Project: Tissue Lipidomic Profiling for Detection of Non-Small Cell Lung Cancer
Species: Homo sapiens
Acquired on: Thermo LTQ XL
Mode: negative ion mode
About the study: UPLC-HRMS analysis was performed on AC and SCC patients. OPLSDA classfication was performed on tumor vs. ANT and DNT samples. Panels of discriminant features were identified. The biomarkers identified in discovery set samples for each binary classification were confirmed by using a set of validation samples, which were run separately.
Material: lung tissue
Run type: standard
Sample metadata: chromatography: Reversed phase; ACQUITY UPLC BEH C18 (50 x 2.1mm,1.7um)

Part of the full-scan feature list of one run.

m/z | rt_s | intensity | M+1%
221.155 | 211 | 2.1e4 | -
205.918 | 212 | 3.9e4 | -
164.895 | 212 | 2.7e4 | -
100.932 | 212 | 1.9e4 | -
269.213 | 212 | 1.8e4 | -
197.071 | 212 | 1.7e4 | -
262.979 | 213 | 3.2e4 | -
227.057 | 213 | 2.5e4 | -
134.024 | 213 | 1.9e4 | -
279.010 | 214 | 3.2e4 | -
226.966 | 214 | 2.3e4 | -
383.354 | 214 | 1.9e4 | -
297.010 | 216 | 2.3e4 | -
253.093 | 216 | 2.2e4 | -
367.265 | 217 | 4.5e4 | -
181.062 | 217 | 4.1e4 | -
143.035 | 217 | 3.5e4 | -
1079.638 | 217 | 2.8e4 | -
175.051 | 217 | 2.0e4 | -
145.051 | 218 | 5.1e4 | -
189.041 | 218 | 2.8e4 | -
125.035 | 218 | 2.3e4 | -
165.030 | 218 | 2.3e4 | -
142.050 | 218 | 2.1e4 | -
222.078 | 218 | 1.8e4 | -
181.081 | 219 | 3.5e4 | -
201.113 | 219 | 2.8e4 | -
357.099 | 219 | 2.8e4 | -
159.019 | 219 | 2.7e4 | -
161.893 | 219 | 2.4e4 | -
129.012 | 219 | 2.2e4 | -
186.113 | 220 | 3.2e4 | -
167.985 | 220 | 2.7e4 | -
187.888 | 220 | 2.6e4 | -
130.050 | 220 | 2.0e4 | -
170.046 | 222 | 3.3e4 | -
341.050 | 222 | 3.0e4 | -
175.959 | 222 | 2.5e4 | -
216.997 | 223 | 2.9e4 | -
171.102 | 223 | 2.8e4 | -
215.057 | 223 | 2.5e4 | -
259.934 | 223 | 2.4e4 | -
297.244 | 223 | 2.0e4 | -
514.893 | 223 | 1.8e4 | -
537.108 | 224 | 3.4e4 | -
707.184 | 224 | 3.3e4 | -
607.044 | 224 | 2.6e4 | -
442.998 | 224 | 2.3e4 | -
515.058 | 224 | 2.2e4 | -
439.077 | 224 | 2.1e4 | -
156.030 | 224 | 2.1e4 | -
379.102 | 224 | 2.1e4 | -
182.988 | 224 | 1.9e4 | -
145.051 | 225 | 5.3e4 | -
345.062 | 225 | 2.8e4 | -
591.078 | 225 | 2.5e4 | -
154.050 | 225 | 2.3e4 | -
144.045 | 225 | 1.9e4 | -
221.082 | 226 | 2.5e4 | -
112.990 | 226 | 2.3e4 | -
286.970 | 226 | 1.9e4 | -
471.066 | 227 | 4.9e4 | -
655.423 | 227 | 4.2e4 | -
219.051 | 227 | 3.5e4 | -
326.866 | 227 | 3.1e4 | -
387.011 | 227 | 3.0e4 | -
227.057 | 227 | 2.6e4 | -
392.931 | 227 | 2.2e4 | -
256.962 | 227 | 2.0e4 | -
125.023 | 229 | 2.7e4 | -
216.007 | 229 | 2.6e4 | -
252.039 | 229 | 2.4e4 | -
309.175 | 229 | 2.4e4 | -
130.991 | 229 | 2.1e4 | -
208.062 | 229 | 2.0e4 | -
187.037 | 229 | 2.0e4 | -
298.958 | 230 | 3.3e4 | -
729.537 | 230 | 3.0e4 | -
362.942 | 230 | 2.7e4 | -
187.025 | 230 | 2.7e4 | -
248.973 | 230 | 2.3e4 | -
184.889 | 230 | 1.9e4 | -
974.978 | 231 | 3.7e4 | -
295.082 | 231 | 3.5e4 | -
190.062 | 231 | 3.0e4 | -
219.052 | 231 | 3.0e4 | -
178.062 | 231 | 2.9e4 | -
249.079 | 231 | 2.9e4 | -
182.954 | 231 | 2.7e4 | -
683.226 | 231 | 2.6e4 | -
223.046 | 231 | 2.4e4 | -
369.121 | 231 | 2.2e4 | -
127.038 | 231 | 2.1e4 | -
399.960 | 231 | 2.0e4 | -
123.055 | 232 | 2.7e4 | -
333.939 | 232 | 2.2e4 | -
191.057 | 233 | 2.5e4 | -
220.062 | 233 | 2.5e4 | -
219.009 | 233 | 2.3e4 | -
124.003 | 233 | 2.2e4 | -
539.056 | 233 | 2.1e4 | -
185.035 | 233 | 1.9e4 | -
151.039 | 234 | 3.1e4 | -
168.056 | 234 | 3.0e4 | -
212.911 | 234 | 3.0e4 | -
112.998 | 234 | 2.8e4 | -
189.041 | 234 | 2.5e4 | -
331.973 | 234 | 2.5e4 | -
153.018 | 234 | 2.0e4 | -
355.953 | 236 | 3.7e4 | -
160.014 | 236 | 3.1e4 | -
113.017 | 236 | 2.8e4 | -
455.062 | 236 | 2.7e4 | -
129.012 | 236 | 2.5e4 | -
144.923 | 236 | 2.4e4 | -
1107.669 | 236 | 2.4e4 | -
168.030 | 236 | 2.0e4 | -
200.046 | 237 | 3.2e4 | -
177.019 | 237 | 3.1e4 | -
152.064 | 237 | 3.1e4 | -
323.060 | 237 | 2.6e4 | -
206.047 | 237 | 2.4e4 | -
165.030 | 237 | 2.3e4 | -
121.003 | 238 | 3.1e4 | -
353.955 | 238 | 2.7e4 | -
435.076 | 238 | 2.7e4 | -
505.099 | 238 | 2.4e4 | -
250.965 | 238 | 2.4e4 | -
186.113 | 238 | 2.1e4 | -
225.041 | 238 | 1.9e4 | -
202.062 | 238 | 1.8e4 | -
143.035 | 239 | 4.3e4 | -
157.011 | 239 | 3.7e4 | -
179.981 | 239 | 3.2e4 | -
353.201 | 239 | 2.3e4 | -
145.086 | 239 | 2.2e4 | -
102.956 | 239 | 1.8e4 | -
127.039 | 239 | 1.7e4 | -
145.051 | 240 | 5.7e4 | -
201.041 | 240 | 3.8e4 | -
103.039 | 240 | 3.1e4 | -
360.954 | 240 | 2.5e4 | -
179.035 | 242 | 3.1e4 | -
182.988 | 242 | 2.7e4 | -
308.041 | 242 | 2.6e4 | -
147.030 | 242 | 2.6e4 | -
241.093 | 242 | 2.5e4 | -
415.110 | 242 | 2.2e4 | -
253.093 | 242 | 2.1e4 | -
205.052 | 242 | 1.9e4 | -
118.029 | 243 | 3.2e4 | -
271.958 | 243 | 2.6e4 | -
213.042 | 243 | 2.5e4 | -
291.034 | 243 | 2.0e4 | -
471.984 | 244 | 3.2e4 | -
252.039 | 244 | 2.8e4 | -
253.020 | 244 | 2.5e4 | -
340.204 | 244 | 2.2e4 | -
241.073 | 244 | 2.1e4 | -
221.030 | 244 | 1.9e4 | -
174.001 | 245 | 4.0e4 | -
216.007 | 245 | 3.2e4 | -
164.895 | 245 | 2.8e4 | -
234.158 | 245 | 2.8e4 | -
221.800 | 245 | 2.6e4 | -
225.078 | 245 | 2.0e4 | -
367.265 | 246 | 2.8e4 | -
258.952 | 246 | 2.8e4 | -
173.035 | 246 | 2.7e4 | -
383.354 | 246 | 2.2e4 | -
369.122 | 246 | 2.1e4 | -
298.004 | 247 | 3.3e4 | -
225.062 | 247 | 2.6e4 | -
112.990 | 247 | 2.2e4 | -
399.960 | 247 | 2.2e4 | -
176.035 | 247 | 2.1e4 | -
285.968 | 247 | 2.1e4 | -
190.025 | 247 | 1.9e4 | -
248.973 | 249 | 4.1e4 | -
548.150 | 249 | 3.6e4 | -
112.951 | 249 | 3.4e4 | -
153.018 | 249 | 3.1e4 | -
117.055 | 249 | 2.7e4 | -
262.979 | 249 | 2.6e4 | -
219.009 | 249 | 2.6e4 | -
208.062 | 249 | 2.4e4 | -
226.966 | 249 | 2.0e4 | -
214.062 | 249 | 2.0e4 | -
299.099 | 249 | 1.7e4 | -
210.050 | 249 | 1.7e4 | -
143.035 | 250 | 4.2e4 | -
341.050 | 250 | 2.3e4 | -
184.889 | 250 | 2.3e4 | -
175.051 | 250 | 2.1e4 | -
216.997 | 251 | 4.0e4 | -
163.039 | 251 | 3.0e4 | -
178.993 | 251 | 3.0e4 | -
299.259 | 251 | 2.6e4 | -
134.046 | 251 | 2.6e4 | -
187.014 | 251 | 2.5e4 | -
199.850 | 251 | 2.3e4 | -
325.956 | 251 | 1.9e4 | -
120.044 | 251 | 1.8e4 | -
175.959 | 251 | 1.8e4 | -
452.923 | 251 | 1.7e4 | -
743.552 | 252 | 4.0e4 | -
215.057 | 252 | 2.6e4 | -
134.894 | 252 | 2.3e4 | -
591.078 | 253 | 2.5e4 | -
327.072 | 253 | 2.4e4 | -
142.050 | 253 | 2.1e4 | -
123.055 | 253 | 2.0e4 | -
439.077 | 253 | 1.9e4 | -
581.051 | 255 | 2.7e4 | -
217.836 | 255 | 2.1e4 | -
177.019 | 256 | 3.1e4 | -
528.086 | 256 | 3.0e4 | -
134.024 | 256 | 2.9e4 | -
683.226 | 256 | 2.8e4 | -
255.073 | 256 | 2.6e4 | -
539.055 | 256 | 2.6e4 | -
387.011 | 256 | 2.5e4 | -
257.843 | 256 | 2.3e4 | -
440.890 | 256 | 2.1e4 | -
208.977 | 256 | 2.1e4 | -
168.989 | 256 | 2.0e4 | -
232.915 | 256 | 1.9e4 | -
280.997 | 257 | 3.5e4 | -
345.062 | 257 | 3.5e4 | -
487.027 | 257 | 3.2e4 | -
116.927 | 257 | 3.0e4 | -
150.030 | 257 | 2.9e4 | -
442.997 | 257 | 2.2e4 | -
135.044 | 257 | 2.2e4 | -
130.991 | 257 | 2.2e4 | -
248.955 | 257 | 2.1e4 | -
247.810 | 257 | 1.8e4 | -
187.861 | 258 | 5.3e4 | -
164.835 | 258 | 5.0e4 | -
180.030 | 258 | 3.2e4 | -
166.907 | 258 | 3.2e4 | -
138.859 | 258 | 2.3e4 | -
291.034 | 258 | 2.1e4 | -
211.882 | 259 | 3.5e4 | -
297.010 | 259 | 2.6e4 | -
222.878 | 259 | 2.6e4 | -
189.041 | 259 | 2.6e4 | -
166.040 | 259 | 2.4e4 | -
545.070 | 259 | 2.3e4 | -
415.110 | 259 | 2.3e4 | -
198.067 | 259 | 2.1e4 | -
241.073 | 259 | 1.8e4 | -
808.991 | 259 | 1.6e4 | -
289.013 | 260 | 3.5e4 | -
139.050 | 260 | 2.4e4 | -
360.954 | 260 | 2.3e4 | -
169.015 | 260 | 1.9e4 | -
309.175 | 262 | 3.4e4 | -
224.057 | 262 | 3.1e4 | -
254.014 | 262 | 2.9e4 | -
173.035 | 262 | 2.8e4 | -
125.035 | 262 | 2.7e4 | -
435.076 | 262 | 2.5e4 | -
219.009 | 262 | 2.4e4 | -
188.887 | 262 | 2.2e4 | -
183.004 | 262 | 2.2e4 | -
368.890 | 262 | 2.1e4 | -
253.093 | 262 | 1.8e4 | -
455.062 | 263 | 2.9e4 | -
170.046 | 263 | 2.9e4 | -
127.014 | 263 | 2.6e4 | -
161.893 | 263 | 2.6e4 | -
223.045 | 263 | 2.3e4 | -
148.014 | 263 | 2.3e4 | -
211.062 | 264 | 3.2e4 | -
286.970 | 264 | 2.4e4 | -
200.082 | 264 | 2.3e4 | -
206.072 | 264 | 2.1e4 | -
255.233 | 264 | 1.8e4 | -
295.966 | 265 | 2.2e4 | -
143.070 | 265 | 2.1e4 | -
225.796 | 265 | 2.0e4 | -
201.078 | 265 | 1.9e4 | -
143.035 | 266 | 3.7e4 | -
326.866 | 266 | 2.9e4 | -
221.082 | 267 | 3.0e4 | -
219.052 | 267 | 2.6e4 | -
152.064 | 269 | 2.9e4 | -
331.973 | 269 | 2.5e4 | -
123.055 | 269 | 2.5e4 | -
210.078 | 269 | 2.4e4 | -
134.046 | 269 | 2.3e4 | -
159.019 | 270 | 2.9e4 | -
252.039 | 270 | 2.9e4 | -
186.113 | 270 | 2.8e4 | -
212.046 | 270 | 2.8e4 | -
112.990 | 270 | 2.5e4 | -
234.158 | 270 | 2.4e4 | -
175.959 | 271 | 2.6e4 | -
221.030 | 271 | 2.1e4 | -
221.800 | 271 | 1.9e4 | -
166.014 | 272 | 3.1e4 | -
324.869 | 272 | 2.9e4 | -
515.058 | 272 | 2.5e4 | -
124.003 | 272 | 2.5e4 | -
100.932 | 272 | 1.7e4 | -
238.073 | 272 | 1.6e4 | -
168.056 | 273 | 3.3e4 | -
157.040 | 273 | 3.2e4 | -
427.129 | 273 | 2.8e4 | -
331.067 | 273 | 2.7e4 | -
650.557 | 273 | 2.5e4 | -
113.017 | 275 | 3.4e4 | -
581.052 | 275 | 2.8e4 | -
102.956 | 275 | 2.2e4 | -
170.072 | 275 | 1.9e4 | -
214.062 | 275 | 1.9e4 | -
220.062 | 275 | 1.9e4 | -
396.113 | 275 | 1.9e4 | -
144.066 | 275 | 1.8e4 | -
139.050 | 276 | 2.9e4 | -
387.011 | 276 | 2.7e4 | -
212.911 | 276 | 2.7e4 | -
182.988 | 276 | 2.6e4 | -
182.954 | 276 | 2.3e4 | -
262.979 | 276 | 2.3e4 | -
290.040 | 276 | 2.2e4 | -
213.041 | 276 | 1.7e4 | -
258.952 | 277 | 3.3e4 | -
175.051 | 277 | 2.9e4 | -
352.954 | 277 | 2.9e4 | -
145.086 | 277 | 2.8e4 | -
216.997 | 277 | 2.3e4 | -
206.047 | 277 | 2.2e4 | -
257.842 | 278 | 2.9e4 | -
439.077 | 278 | 2.5e4 | -
129.012 | 278 | 2.5e4 | -
410.100 | 278 | 2.1e4 | -
285.967 | 279 | 3.4e4 | -
187.037 | 279 | 2.8e4 | -
144.044 | 279 | 2.8e4 | -
124.998 | 279 | 2.8e4 | -
196.051 | 279 | 2.8e4 | -
266.040 | 279 | 2.6e4 | -
158.892 | 279 | 2.1e4 | -
298.004 | 280 | 3.4e4 | -
165.030 | 280 | 2.6e4 | -
369.121 | 280 | 2.5e4 | -
176.035 | 280 | 2.3e4 | -
302.820 | 282 | 3.9e4 | -
341.049 | 282 | 3.7e4 | -
232.915 | 282 | 2.8e4 | -
148.014 | 282 | 2.5e4 | -
171.102 | 282 | 2.2e4 | -
210.078 | 282 | 1.8e4 | -
118.029 | 283 | 3.2e4 | -
191.046 | 283 | 3.0e4 | -
528.086 | 283 | 2.6e4 | -
135.970 | 283 | 2.4e4 | -
1079.637 | 283 | 1.7e4 | -
185.082 | 284 | 3.1e4 | -
125.023 | 284 | 2.4e4 | -
191.057 | 284 | 2.2e4 | -
130.050 | 284 | 2.1e4 | -
223.046 | 284 | 1.9e4 | -
217.073 | 284 | 1.9e4 | -
264.935 | 285 | 4.6e4 | -
164.895 | 285 | 3.5e4 | -
142.050 | 285 | 2.5e4 | -
213.078 | 285 | 2.3e4 | -
212.057 | 286 | 2.8e4 | -
221.030 | 286 | 2.8e4 | -
345.062 | 286 | 2.7e4 | -
262.979 | 286 | 2.7e4 | -
333.939 | 286 | 1.9e4 | -
196.910 | 286 | 1.7e4 | -
615.134 | 287 | 3.4e4 | -
159.056 | 287 | 3.3e4 | -
151.050 | 287 | 3.0e4 | -
357.953 | 287 | 3.0e4 | -
524.093 | 287 | 2.9e4 | -
112.952 | 287 | 2.6e4 | -
255.072 | 287 | 2.4e4 | -
259.045 | 287 | 2.0e4 | -
226.073 | 287 | 1.8e4 | -
435.076 | 289 | 3.3e4 | -
591.078 | 289 | 3.2e4 | -
222.078 | 289 | 2.1e4 | -
127.038 | 289 | 2.0e4 | -
648.915 | 290 | 4.3e4 | -
178.993 | 290 | 3.0e4 | -
123.055 | 290 | 2.8e4 | -
225.796 | 290 | 2.2e4 | -
243.180 | 290 | 1.8e4 | -
368.890 | 291 | 3.1e4 | -
187.026 | 291 | 3.0e4 | -
383.354 | 291 | 2.9e4 | -
212.911 | 291 | 2.7e4 | -
298.958 | 291 | 2.3e4 | -
193.051 | 291 | 2.3e4 | -
